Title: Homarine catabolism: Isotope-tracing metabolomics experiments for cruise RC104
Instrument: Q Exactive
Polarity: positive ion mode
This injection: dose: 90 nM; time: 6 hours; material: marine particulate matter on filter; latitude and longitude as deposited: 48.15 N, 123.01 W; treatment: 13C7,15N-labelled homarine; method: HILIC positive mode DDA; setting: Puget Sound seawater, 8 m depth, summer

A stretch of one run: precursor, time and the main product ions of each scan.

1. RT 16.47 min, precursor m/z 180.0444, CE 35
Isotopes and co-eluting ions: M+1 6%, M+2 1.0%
[55.044, 3%] [56.966, 55%] [97.992, 23%] [116.002, 53%] [134.013, 100%] [139.018, 6%] [152.023, 27%] [153.009, 3%] [156.981, 5%] [156.987, 14%] [157.029, 9%] [174.985, 36%] [174.992, 7%]

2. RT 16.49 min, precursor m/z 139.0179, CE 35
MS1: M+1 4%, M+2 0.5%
[52.954, 9%] [56.966, 100%] [60.994, 9%] [69.924, 11%] [70.898, 9%] [97.992, 18%] [116.002, 30%] [134.013, 14%] [134.975, 10%]

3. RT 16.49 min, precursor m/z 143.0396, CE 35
[60.958, 5%] [78.998, 4%] [97.008, 23%] [100.113, 8%] [120.024, 100%] [137.998, 6%] [138.034, 7%] [143.039, 10%]

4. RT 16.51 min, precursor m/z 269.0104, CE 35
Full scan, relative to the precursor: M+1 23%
[57.003, 4%] [98.003, 5%] [128.954, 100%] [134.999, 5%] [153.010, 8%] [158.015, 6%] [162.055, 4%] [176.025, 12%] [187.209, 5%] [199.042, 5%] [208.953, 4%] [212.177, 4%] [228.917, 6%] [242.884, 5%] [246.927, 4%]

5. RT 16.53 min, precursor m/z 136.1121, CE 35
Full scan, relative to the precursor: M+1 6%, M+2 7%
[121.089, 2%] [136.112, 100%]

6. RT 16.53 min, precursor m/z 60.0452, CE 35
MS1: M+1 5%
[60.045, 100%] [60.058, 21%] [60.065, 60%]

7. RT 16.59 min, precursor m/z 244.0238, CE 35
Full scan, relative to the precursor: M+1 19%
[60.998, 10%] [67.034, 9%] [69.065, 9%] [75.013, 12%] [95.115, 9%] [100.025, 28%] [108.015, 10%] [118.035, 37%] [128.954, 22%] [132.131, 9%] [179.981, 44%] [192.861, 10%] [195.786, 13%] [197.992, 100%] [198.848, 10%] [201.865, 9%] [215.956, 19%] [220.933, 23%] [220.944, 19%] [221.008, 14%] [226.180, 23%] [233.967, 16%] [238.936, 14%]

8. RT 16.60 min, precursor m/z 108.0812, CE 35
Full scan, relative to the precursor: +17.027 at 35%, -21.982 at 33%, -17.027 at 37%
[69.036, 2%] [69.039, 2%] [74.999, 2%] [81.045, 3%] [90.950, 2%] [93.872, 2%] [108.081, 100%]

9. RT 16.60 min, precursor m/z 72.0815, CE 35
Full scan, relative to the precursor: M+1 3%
[55.055, 20%] [57.058, 6%] [72.082, 100%]

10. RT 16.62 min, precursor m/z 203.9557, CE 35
[75.081, 4%] [101.026, 8%] [117.058, 3%] [119.036, 7%] [136.950, 31%] [154.998, 100%] [162.930, 31%] [173.009, 36%] [175.987, 3%] [178.014, 72%] [180.909, 8%] [180.940, 15%] [180.991, 5%] [198.993, 10%] [199.003, 3%]

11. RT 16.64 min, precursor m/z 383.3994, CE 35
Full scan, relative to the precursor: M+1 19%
[70.957, 14%] [82.100, 15%] [203.126, 18%] [217.948, 100%] [260.739, 15%] [282.935, 33%] [290.928, 44%] [305.980, 20%] [316.878, 18%]

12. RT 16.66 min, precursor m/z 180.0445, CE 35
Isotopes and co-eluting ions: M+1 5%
[56.966, 44%] [97.992, 15%] [116.002, 46%] [134.013, 100%] [134.999, 7%] [139.018, 5%] [152.023, 27%] [153.010, 4%] [156.981, 5%] [156.987, 12%] [157.029, 11%] [174.985, 45%] [174.992, 7%]

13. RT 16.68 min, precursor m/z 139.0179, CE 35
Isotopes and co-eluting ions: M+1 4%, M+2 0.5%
[56.966, 100%] [79.095, 6%] [79.106, 8%] [97.992, 17%] [116.002, 13%] [134.012, 13%]

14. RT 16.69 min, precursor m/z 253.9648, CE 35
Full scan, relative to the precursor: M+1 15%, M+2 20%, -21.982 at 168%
[69.071, 4%] [152.865, 4%] [212.938, 97%] [219.157, 19%] [230.949, 100%] [248.953, 9%] [249.079, 11%] [253.965, 15%]

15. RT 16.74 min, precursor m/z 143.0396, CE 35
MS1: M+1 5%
[60.958, 7%] [95.050, 5%] [97.008, 17%] [100.113, 7%] [120.024, 100%] [138.034, 6%] [143.040, 7%]

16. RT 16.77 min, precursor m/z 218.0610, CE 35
[63.902, 37%] [111.908, 43%] [144.928, 48%] [194.925, 68%] [194.934, 100%] [212.935, 43%] [212.952, 47%] [212.975, 37%]

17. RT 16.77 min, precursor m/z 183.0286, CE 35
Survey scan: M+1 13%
[99.971, 3%] [110.072, 15%] [117.981, 4%] [135.992, 10%] [136.000, 4%] [136.997, 75%] [154.011, 3%] [155.007, 100%] [156.987, 3%] [160.012, 31%] [166.134, 9%] [178.023, 45%]

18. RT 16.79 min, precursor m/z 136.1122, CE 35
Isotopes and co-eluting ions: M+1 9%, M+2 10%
[121.089, 2%] [136.112, 100%]

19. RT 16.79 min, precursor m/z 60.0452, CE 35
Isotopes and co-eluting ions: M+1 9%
[60.045, 100%] [60.058, 16%] [60.064, 48%]

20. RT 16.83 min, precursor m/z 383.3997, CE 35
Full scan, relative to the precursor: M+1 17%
[52.941, 36%] [175.228, 35%] [193.134, 64%] [193.238, 42%] [218.923, 100%] [218.935, 76%] [250.104, 48%] [272.917, 45%] [282.935, 80%] [290.927, 76%] [308.340, 38%] [354.145, 41%]

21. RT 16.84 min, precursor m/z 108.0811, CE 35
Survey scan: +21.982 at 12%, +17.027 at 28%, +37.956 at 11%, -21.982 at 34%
[81.045, 3%] [108.081, 100%]

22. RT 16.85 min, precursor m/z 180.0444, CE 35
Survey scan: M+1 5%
[56.966, 45%] [97.992, 16%] [116.002, 48%] [134.013, 100%] [134.999, 4%] [152.023, 22%] [153.009, 6%] [156.981, 5%] [156.987, 15%] [157.029, 10%] [174.985, 53%]

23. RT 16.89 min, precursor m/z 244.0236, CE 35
[53.033, 16%] [63.943, 15%] [63.972, 12%] [64.062, 14%] [100.025, 38%] [118.035, 18%] [128.954, 23%] [135.075, 15%] [136.147, 15%] [179.982, 39%] [187.007, 16%] [197.992, 100%] [221.008, 14%] [226.108, 21%] [226.180, 42%] [227.014, 17%] [238.935, 24%]

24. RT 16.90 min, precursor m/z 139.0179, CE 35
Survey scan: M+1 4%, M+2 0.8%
[54.960, 7%] [56.966, 100%] [64.066, 7%] [97.992, 15%] [110.940, 7%] [113.912, 7%] [116.002, 17%] [125.906, 8%]

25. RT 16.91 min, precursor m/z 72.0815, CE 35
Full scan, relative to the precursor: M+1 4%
[53.039, 1%] [55.055, 20%] [57.058, 7%] [72.082, 100%]

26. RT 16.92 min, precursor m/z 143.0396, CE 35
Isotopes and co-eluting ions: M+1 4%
[59.895, 3%] [60.958, 4%] [72.081, 5%] [95.049, 4%] [97.008, 20%] [100.113, 9%] [120.024, 100%] [138.034, 9%] [143.040, 8%]

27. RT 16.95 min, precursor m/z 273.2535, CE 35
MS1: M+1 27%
[59.888, 16%] [63.900, 21%] [98.861, 15%] [136.163, 15%] [175.098, 15%] [184.034, 15%] [185.792, 15%] [206.935, 24%] [208.967, 22%] [218.767, 100%] [224.945, 42%] [226.933, 44%] [228.195, 24%] [244.944, 45%] [250.882, 22%] [250.947, 24%] [254.918, 18%] [268.893, 25%] [268.946, 44%]

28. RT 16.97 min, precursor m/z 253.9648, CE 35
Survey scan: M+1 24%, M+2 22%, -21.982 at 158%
[52.908, 3%] [69.088, 3%] [98.886, 3%] [105.104, 4%] [109.137, 3%] [160.149, 5%] [212.939, 94%] [224.175, 4%] [230.949, 100%] [245.792, 4%] [247.979, 3%] [248.953, 12%] [249.078, 6%] [253.965, 15%]

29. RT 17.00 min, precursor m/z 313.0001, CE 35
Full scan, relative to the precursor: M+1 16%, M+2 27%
[91.055, 100%] [116.947, 9%] [137.923, 9%] [149.024, 29%] [176.026, 19%] [193.134, 12%] [207.830, 9%] [213.771, 11%] [217.931, 20%] [217.945, 39%] [222.912, 11%] [273.942, 12%] [286.907, 65%] [289.940, 30%] [301.998, 11%] [304.917, 68%]

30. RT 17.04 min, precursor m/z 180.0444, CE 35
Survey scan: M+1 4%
[56.966, 52%] [78.991, 3%] [97.992, 20%] [116.002, 48%] [134.013, 100%] [139.018, 4%] [152.023, 28%] [153.010, 5%] [156.981, 4%] [156.987, 21%] [157.029, 12%] [174.985, 51%]

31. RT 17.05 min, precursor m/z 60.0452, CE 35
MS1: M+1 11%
[60.045, 100%] [60.065, 36%]

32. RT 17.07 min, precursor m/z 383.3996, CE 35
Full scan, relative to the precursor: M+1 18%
[58.044, 15%] [61.017, 12%] [171.185, 13%] [209.092, 13%] [211.100, 15%] [217.012, 100%] [255.231, 14%] [282.935, 29%] [290.928, 44%] [341.400, 14%]

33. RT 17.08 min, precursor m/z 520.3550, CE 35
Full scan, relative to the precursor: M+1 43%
[63.954, 61%] [106.001, 48%] [117.049, 41%] [157.132, 49%] [160.847, 43%] [219.053, 48%] [227.051, 63%] [251.047, 100%] [253.972, 46%] [307.110, 70%] [363.172, 73%] [419.234, 46%] [435.083, 48%] [464.135, 51%]

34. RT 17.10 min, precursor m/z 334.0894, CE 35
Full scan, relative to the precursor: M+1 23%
[57.050, 3%] [59.064, 4%] [70.913, 4%] [109.011, 4%] [127.886, 4%] [128.954, 4%] [134.902, 4%] [222.912, 4%] [270.047, 5%] [284.923, 6%] [286.042, 9%] [288.058, 100%] [288.933, 5%] [292.905, 9%] [304.053, 5%] [306.068, 89%] [310.916, 36%] [311.074, 13%] [316.925, 4%] [329.086, 7%]

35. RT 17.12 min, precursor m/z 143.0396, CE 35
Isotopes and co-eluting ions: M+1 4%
[72.081, 4%] [95.050, 4%] [97.008, 18%] [100.113, 5%] [102.014, 3%] [120.024, 100%] [138.035, 12%] [143.040, 6%]

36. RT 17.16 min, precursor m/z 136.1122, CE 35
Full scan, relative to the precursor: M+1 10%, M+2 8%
[121.089, 2%] [136.112, 100%]

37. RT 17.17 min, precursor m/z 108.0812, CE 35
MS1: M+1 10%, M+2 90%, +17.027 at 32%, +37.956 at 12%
[81.045, 5%] [108.081, 100%]

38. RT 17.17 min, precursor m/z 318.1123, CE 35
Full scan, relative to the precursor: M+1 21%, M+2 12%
[63.963, 5%] [184.177, 5%] [201.044, 6%] [205.115, 7%] [219.017, 8%] [227.023, 8%] [230.033, 10%] [248.044, 44%] [254.033, 19%] [268.049, 9%] [268.947, 8%] [270.065, 22%] [270.279, 6%] [272.043, 14%] [272.080, 20%] [288.076, 18%] [289.925, 7%] [290.090, 75%] [292.924, 23%] [294.893, 6%] [294.938, 47%] [295.097, 54%] [313.107, 100%] [318.112, 12%]

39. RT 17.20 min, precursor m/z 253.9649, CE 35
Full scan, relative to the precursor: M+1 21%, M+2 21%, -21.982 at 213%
[53.981, 4%] [128.953, 5%] [136.976, 3%] [212.938, 100%] [230.949, 92%] [248.955, 17%] [253.965, 13%]

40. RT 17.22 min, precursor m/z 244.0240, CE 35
[63.976, 11%] [64.000, 13%] [66.886, 12%] [71.086, 12%] [82.058, 15%] [100.025, 35%] [110.874, 14%] [118.035, 18%] [128.954, 21%] [151.168, 13%] [179.981, 42%] [197.993, 100%] [215.987, 15%] [219.060, 12%] [226.107, 23%] [226.181, 27%] [227.007, 13%] [233.967, 16%] [238.934, 22%]

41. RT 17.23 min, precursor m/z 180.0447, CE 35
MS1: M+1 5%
[56.966, 47%] [97.992, 19%] [116.002, 54%] [134.013, 100%] [134.999, 3%] [139.018, 5%] [152.023, 25%] [153.010, 5%] [156.981, 3%] [156.987, 21%] [157.028, 13%] [174.985, 53%] [174.998, 7%]

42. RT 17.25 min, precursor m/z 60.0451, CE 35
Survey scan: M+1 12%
[60.045, 100%] [60.065, 30%]

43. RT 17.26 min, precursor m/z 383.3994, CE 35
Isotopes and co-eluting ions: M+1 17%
[53.060, 17%] [56.940, 17%] [62.075, 15%] [98.948, 18%] [107.022, 17%] [134.062, 16%] [184.974, 15%] [191.188, 20%] [193.134, 23%] [218.845, 100%] [222.914, 20%] [266.958, 20%] [267.314, 17%]

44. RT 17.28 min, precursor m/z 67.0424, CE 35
[58.063, 54%] [67.042, 100%]

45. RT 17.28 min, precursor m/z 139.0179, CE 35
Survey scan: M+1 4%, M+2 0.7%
[56.966, 100%] [59.053, 8%] [63.998, 10%] [64.038, 11%] [82.117, 10%] [90.114, 10%] [95.980, 10%] [97.992, 20%] [116.002, 11%] [134.013, 22%] [136.168, 9%]

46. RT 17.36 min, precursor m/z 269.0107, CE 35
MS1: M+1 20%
[62.973, 4%] [72.090, 4%] [128.954, 100%] [134.124, 4%] [134.999, 5%] [144.822, 4%] [144.927, 7%] [158.015, 7%] [176.025, 12%] [198.962, 5%] [199.041, 5%] [228.916, 7%] [242.913, 4%] [266.022, 4%]

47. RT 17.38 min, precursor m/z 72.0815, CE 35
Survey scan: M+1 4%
[55.055, 20%] [56.050, 1%] [57.058, 7%] [72.082, 100%]

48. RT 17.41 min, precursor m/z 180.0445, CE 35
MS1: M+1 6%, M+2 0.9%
[56.966, 48%] [97.992, 15%] [116.002, 48%] [120.081, 4%] [134.013, 100%] [134.999, 4%] [152.023, 23%] [153.010, 4%] [156.981, 4%] [156.987, 21%] [157.029, 11%] [174.985, 49%]

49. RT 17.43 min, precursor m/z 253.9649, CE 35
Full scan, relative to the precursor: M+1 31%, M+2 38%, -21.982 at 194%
[63.906, 4%] [63.940, 3%] [73.084, 4%] [133.108, 4%] [212.938, 99%] [226.998, 3%] [229.763, 4%] [230.949, 100%] [248.953, 15%] [253.964, 13%]

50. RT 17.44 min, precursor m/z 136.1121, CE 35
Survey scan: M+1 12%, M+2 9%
[121.089, 2%] [136.112, 100%]

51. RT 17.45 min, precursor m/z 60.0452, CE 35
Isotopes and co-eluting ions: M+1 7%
[60.045, 100%] [60.065, 22%]
